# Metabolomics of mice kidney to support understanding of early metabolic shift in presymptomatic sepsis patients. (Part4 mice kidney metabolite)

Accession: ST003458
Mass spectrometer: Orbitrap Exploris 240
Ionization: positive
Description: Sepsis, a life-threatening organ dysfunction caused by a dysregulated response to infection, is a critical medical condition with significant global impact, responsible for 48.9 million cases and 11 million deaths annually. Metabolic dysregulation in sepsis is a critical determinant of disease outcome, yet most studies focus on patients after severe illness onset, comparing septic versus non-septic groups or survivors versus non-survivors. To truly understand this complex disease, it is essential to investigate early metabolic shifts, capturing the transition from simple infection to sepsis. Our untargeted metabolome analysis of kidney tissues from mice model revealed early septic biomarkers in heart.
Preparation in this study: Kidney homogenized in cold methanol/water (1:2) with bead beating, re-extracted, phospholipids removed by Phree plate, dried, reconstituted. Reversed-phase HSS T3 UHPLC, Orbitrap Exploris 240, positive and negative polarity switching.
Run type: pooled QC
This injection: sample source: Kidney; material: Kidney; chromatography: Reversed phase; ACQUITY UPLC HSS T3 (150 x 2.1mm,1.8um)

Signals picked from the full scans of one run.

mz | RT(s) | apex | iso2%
342.239 | 417 | 6.7e5 | -
732.059 | 417 | 5.5e5 | -
613.742 | 417 | 5.4e5 | -
747.810 | 417 | 5.1e5 | -
702.787 | 417 | 5.0e5 | -
498.804 | 417 | 5.0e5 | -
740.412 | 417 | 4.6e5 | -
856.839 | 417 | 4.4e5 | -
684.639 | 417 | 3.9e5 | -
831.796 | 417 | 3.7e5 | -
842.630 | 417 | 3.4e5 | -
702.188 | 417 | 3.1e5 | -
734.656 | 417 | 2.8e5 | -
435.260 | 417 | 1.2e6 | -
702.388 | 417 | 6.4e5 | -
766.924 | 417 | 5.1e5 | -
673.849 | 417 | 5.1e5 | -
759.401 | 417 | 4.4e5 | -
457.243 | 417 | 4.3e5 | -
767.176 | 417 | 4.0e5 | -
878.233 | 417 | 3.5e5 | -
227.175 | 417 | 3.4e5 | -
877.481 | 417 | 3.3e5 | -
529.921 | 417 | 2.5e5 | -
794.378 | 418 | 1.1e6 | -
544.346 | 418 | 6.9e5 | -
829.897 | 418 | 6.9e5 | -
545.817 | 418 | 4.2e5 | -
729.113 | 418 | 4.2e5 | -
394.234 | 418 | 3.5e5 | -
734.910 | 418 | 3.1e5 | -
723.412 | 418 | 3.0e5 | -
115.075 | 418 | 2.6e5 | -
459.222 | 419 | 1.0e6 | -
301.152 | 419 | 9.9e5 | -
451.255 | 419 | 9.1e5 | -
437.241 | 419 | 8.9e5 | -
719.427 | 419 | 7.1e5 | -
760.401 | 419 | 6.5e5 | -
473.237 | 419 | 6.0e5 | -
180.102 | 419 | 5.9e5 | -
391.177 | 419 | 5.4e5 | -
247.111 | 419 | 5.2e5 | -
380.218 | 419 | 5.1e5 | -
933.463 | 419 | 4.8e5 | -
589.983 | 419 | 3.4e5 | -
311.142 | 419 | 9.6e5 | -
401.262 | 419 | 6.2e5 | -
346.234 | 419 | 4.9e5 | -
611.139 | 419 | 4.7e5 | -
366.203 | 419 | 4.4e5 | -
933.522 | 419 | 3.1e5 | -
933.228 | 419 | 2.5e5 | -
826.852 | 420 | 1.9e6 | -
763.326 | 420 | 1.8e6 | -
826.769 | 420 | 1.7e6 | -
763.249 | 420 | 1.5e6 | -
763.480 | 420 | 1.4e6 | -
826.687 | 420 | 1.3e6 | -
827.102 | 420 | 1.2e6 | -
763.556 | 420 | 1.2e6 | -
320.207 | 420 | 1.2e6 | -
902.020 | 420 | 1.1e6 | -
763.172 | 420 | 1.1e6 | -
213.160 | 420 | 1.1e6 | -
709.017 | 420 | 1.0e6 | -
901.928 | 420 | 9.1e5 | -
174.112 | 420 | 8.5e5 | -
708.946 | 420 | 8.5e5 | -
902.110 | 420 | 8.3e5 | -
569.378 | 420 | 7.7e5 | -
196.094 | 420 | 7.1e5 | -
708.875 | 420 | 6.7e5 | -
76.039 | 420 | 6.4e5 | -
902.201 | 420 | 6.3e5 | -
902.293 | 420 | 5.7e5 | -
519.600 | 420 | 5.5e5 | -
708.804 | 420 | 4.5e5 | -
763.711 | 420 | 4.4e5 | -
500.345 | 420 | 4.2e5 | -
763.674 | 420 | 4.2e5 | -
141.091 | 420 | 3.5e5 | -
826.521 | 420 | 3.4e5 | -
767.474 | 420 | 2.9e5 | -
738.877 | 420 | 2.8e5 | -
886.453 | 420 | 2.7e5 | -
831.344 | 420 | 2.7e5 | -
827.185 | 421 | 9.8e5 | -
352.166 | 421 | 9.3e5 | -
826.603 | 421 | 8.9e5 | -
763.634 | 421 | 8.3e5 | -
901.837 | 421 | 7.5e5 | -
760.621 | 421 | 5.0e5 | -
709.089 | 421 | 4.8e5 | -
302.207 | 421 | 4.4e5 | -
736.731 | 421 | 4.3e5 | -
324.190 | 421 | 4.3e5 | -
583.650 | 421 | 4.2e5 | -
589.324 | 421 | 4.0e5 | -
557.283 | 421 | 3.8e5 | -
